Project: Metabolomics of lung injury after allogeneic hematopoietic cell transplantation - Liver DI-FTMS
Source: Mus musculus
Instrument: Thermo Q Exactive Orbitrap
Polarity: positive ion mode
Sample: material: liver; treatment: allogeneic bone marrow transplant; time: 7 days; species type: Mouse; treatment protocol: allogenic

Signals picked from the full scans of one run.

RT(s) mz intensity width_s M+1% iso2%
149 948.800 6.8e5 54 - -
154 883.816 1.5e7 108 - -
154 853.786 3.6e6 172 - -
154 919.874 7.4e5 48 - -
160 844.739 7.5e5 145 - -
160 681.651 7.5e5 242 - -
165 838.614 5.5e6 70 75 -
165 865.831 2.3e6 124 - -
165 846.754 1.6e6 81 - -
165 921.773 1.5e6 75 - -
165 780.553 1.3e6 129 - -
165 779.649 8.0e5 59 - -
165 819.639 7.9e5 102 - -
165 776.563 7.7e5 177 - -
165 432.280 7.0e5 145 - -
165 871.856 6.9e5 22 - -
165 949.804 6.8e5 75 - -
165 904.401 6.7e5 43 - -
170 758.570 2.0e7 59 - -
170 765.593 1.7e7 183 - -
170 872.770 1.5e7 27 - -
170 899.788 1.3e7 91 - -
170 777.642 1.1e6 97 - -
170 793.556 9.4e5 140 - -
170 790.537 7.3e5 32 - -
170 755.620 6.3e5 27 - -
176 173.449 1.3e6 124 - -
181 793.633 6.9e5 86 - -
187 838.614 5.3e6 48 - -
187 910.835 3.0e6 226 - -
187 882.751 1.1e6 124 - -
187 953.821 8.6e5 91 - -
197 900.881 8.7e5 38 - -
197 370.355 6.4e5 48 - -
203 761.580 2.4e7 70 - -
203 758.570 1.8e7 27 - -
213 809.569 8.6e5 91 - -
219 846.754 1.6e6 59 - -
224 810.572 8.3e5 97 - -
224 785.570 8.1e5 38 - -
